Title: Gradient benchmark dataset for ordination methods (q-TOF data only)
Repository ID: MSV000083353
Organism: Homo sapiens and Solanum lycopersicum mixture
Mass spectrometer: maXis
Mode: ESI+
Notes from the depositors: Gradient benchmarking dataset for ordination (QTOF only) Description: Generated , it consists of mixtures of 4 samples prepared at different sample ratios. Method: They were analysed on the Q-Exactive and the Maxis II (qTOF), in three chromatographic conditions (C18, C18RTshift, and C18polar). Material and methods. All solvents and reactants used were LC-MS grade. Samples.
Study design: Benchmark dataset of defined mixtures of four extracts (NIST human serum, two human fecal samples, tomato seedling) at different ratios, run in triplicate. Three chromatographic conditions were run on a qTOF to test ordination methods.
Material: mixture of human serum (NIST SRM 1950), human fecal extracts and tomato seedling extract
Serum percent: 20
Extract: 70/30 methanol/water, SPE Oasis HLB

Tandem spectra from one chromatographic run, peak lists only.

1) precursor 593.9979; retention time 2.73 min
strong (>30%): 89.0581 133.0843 177.1116 345.1760 470.2645
medium (5-30%): 87.0441 124.0792 134.0884 174.0733 188.1025 221.1370 239.1466 300.1802 471.2616

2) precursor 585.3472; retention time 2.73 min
strong (>30%): 133.0849 177.1120 558.0146
medium (5-30%): 89.0590 102.0659 144.0763 146.0947 199.0988 221.1359 349.1775 393.2088 437.2362 481.2622 525.2791

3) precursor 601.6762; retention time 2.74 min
strong (>30%): 89.0572 133.0833 177.1120
medium (5-30%): 102.0646 144.0757 221.1402 337.1991 349.1821 393.2190 419.2209 437.2330 481.2613 525.2886 601.6699

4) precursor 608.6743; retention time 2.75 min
strong (>30%): 133.0847 177.1122
medium (5-30%): 89.0583 124.0791 146.0926 166.0888 175.0949 178.1170 180.1029 188.1055 221.1389 283.1780 303.1717 330.0966

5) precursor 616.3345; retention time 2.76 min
strong (>30%): 89.0579 133.0849 177.1116
medium (5-30%): 87.0424 124.0797 144.0770 146.0947 221.1381 239.1472 283.1760 481.2640 525.2869 558.0191 569.3167

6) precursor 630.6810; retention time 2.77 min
strong (>30%): 133.0853 177.1116
medium (5-30%): 89.0587 102.0674 124.0820 144.0768 177.0544 188.1038 221.1376 283.1733 525.2805 569.3205 613.3514 630.6845

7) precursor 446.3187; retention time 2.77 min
strong (>30%): 428.3164 430.3317
medium (5-30%): 128.0698 161.1326 255.2100 271.2004 273.2214 429.3184 431.3331
weak (<5%): 100.0734 140.1056 156.0998 274.2276 412.3244

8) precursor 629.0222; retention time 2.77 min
strong (>30%): 133.0839 177.1113 221.1392
medium (5-30%): 89.0581 117.0891 122.0661 131.0669 188.1052 201.0489 325.1059 331.1657 489.1736 578.4135 613.3326

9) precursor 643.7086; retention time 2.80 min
strong (>30%): 133.0854 177.1125 325.1060 351.0862 602.0252
medium (5-30%): 164.0711 177.0542 201.0567 221.1401 307.0949 309.1999 326.1090 380.1106 462.1882

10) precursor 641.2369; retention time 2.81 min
strong (>30%): 307.0953 325.1075 351.0856
medium (5-30%): 201.0540 233.0609 265.0857 293.0814 308.0971 323.0905 326.1089 352.0876 380.1156 462.1906 602.0225

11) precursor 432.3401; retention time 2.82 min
strong (>30%): 255.2113 273.2200 414.3361 415.3369
medium (5-30%): 112.0752 147.1144 149.0966 159.1149 161.1320 163.1103 274.2231 385.3011 412.3201 432.3458

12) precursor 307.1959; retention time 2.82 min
strong (>30%): 122.0946 182.1161
medium (5-30%): 105.0657 123.0994 136.1105 164.1066 180.1023 183.1150 247.1788
weak (<5%): 110.0997 120.0817 121.0880 126.9671 165.1230

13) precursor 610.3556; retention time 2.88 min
strong (>30%): 180.1006 359.1976 484.2795
medium (5-30%): 136.1125 166.0842 289.1016 317.1834 353.1072 358.1946 360.1995 484.2166 485.2840 486.2804 487.2851

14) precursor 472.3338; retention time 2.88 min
strong (>30%): 161.1318 255.2089 273.2200 412.3234
medium (5-30%): 135.0773 147.0800 147.1184 149.0930 162.1368 253.1967 256.2113 274.2260 383.2959 395.2950

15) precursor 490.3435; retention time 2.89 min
strong (>30%): 135.0791 161.1318 255.2089 273.2208 412.3181
medium (5-30%): 147.0784 149.0945 173.1312 256.2151 274.2254 383.2924 413.3227 443.1425 443.3134

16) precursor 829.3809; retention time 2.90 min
strong (>30%): 250.1544
medium (5-30%): 137.0685 149.0597 227.0728 251.1579 282.1125 293.1248 309.1169 310.1910 338.1909 356.1872 684.9944 723.3539 829.3911

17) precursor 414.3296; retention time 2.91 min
strong (>30%): 98.0956 112.0757 133.0612 133.1001 140.1062 142.9401 161.1319 209.0793 211.1105 251.0912 255.2091 273.2180 396.3309 398.3441

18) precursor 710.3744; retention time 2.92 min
strong (>30%): 585.3031 708.3764
medium (5-30%): 84.0810 150.0600 167.0698 275.1971 293.1258 295.1492 460.2165 511.2761 526.2833 583.3322 586.3187 707.4558

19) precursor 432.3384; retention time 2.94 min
strong (>30%): 414.3359
medium (5-30%): 112.0735 161.1323 255.2091 273.2224 415.3395 416.3512
weak (<5%): 84.0792 113.0771 124.1087 147.1161 412.3233 417.3513 432.3413

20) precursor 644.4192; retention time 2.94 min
strong (>30%): 644.4261
medium (5-30%): 156.0765 254.1530 255.1461 308.0692 351.0809 488.1566 492.3175 493.3299 510.3251 602.0211 608.4139 626.4156 627.4144

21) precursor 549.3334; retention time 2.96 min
strong (>30%): 301.1898 424.2581 426.2740
medium (5-30%): 299.1747 300.1819 302.1938 425.2613 427.2780
weak (<5%): 122.0954 126.0906 166.0856 257.1641 303.1869 428.2819

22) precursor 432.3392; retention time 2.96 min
strong (>30%): 414.3358
medium (5-30%): 112.0745 273.2214 415.3391
weak (<5%): 124.1102 140.1081 142.1244 147.1170 161.1314 162.1341 255.2091 274.2237 396.3322 416.3439

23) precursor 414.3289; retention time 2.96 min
strong (>30%): 414.3351
medium (5-30%): 112.0744 161.1333 222.0523
weak (<5%): 133.0994 147.1161 181.0567 208.0364 209.0580 241.0622 255.2036 273.2188 337.0793 398.3386

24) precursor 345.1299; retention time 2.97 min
strong (>30%): 166.0773 201.0451
medium (5-30%): 165.0692 167.0802 202.0469 203.0435
weak (<5%): 105.0312 164.0588 183.0767 193.0744 194.0265 204.0439 260.0333

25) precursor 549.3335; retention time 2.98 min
strong (>30%): 299.1747 300.1823
medium (5-30%): 301.1860 424.2590 425.2658 426.2701
weak (<5%): 227.1542 285.1595 302.1894 427.2750

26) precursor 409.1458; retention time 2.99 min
strong (>30%): 165.0098 170.0595 206.0359 208.0600 220.0527 238.0627 334.0837
medium (5-30%): 178.0407 208.0359 222.0495 232.0527 248.0471 260.0460 294.0881

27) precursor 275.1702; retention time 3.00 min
strong (>30%): 198.1150 225.1394 226.1452 240.1592 241.1691
medium (5-30%): 110.0591 136.0731 164.0706 197.1088 211.1227 212.1277 227.1554 239.1490 242.1700

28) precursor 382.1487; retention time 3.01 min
strong (>30%): 182.0491 194.0490 250.1122
medium (5-30%): 134.0440 183.0508 184.0440 251.1161
weak (<5%): 123.0403 135.1118 167.0995 181.0484 195.0497 224.0776 253.1047

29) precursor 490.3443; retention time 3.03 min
strong (>30%): 273.2209 383.2946 412.3200 430.3312
medium (5-30%): 161.0966 161.1312 165.0901 178.1215 255.2114 274.2243 384.2970 413.3227 431.3346 472.3408

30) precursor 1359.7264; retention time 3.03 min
strong (>30%): 203.1796 235.1316 437.3045 453.2972 455.3158 481.2939
medium (5-30%): 187.1476 201.1626 391.3004 409.3113 419.2969 435.2907 438.3102 471.3091
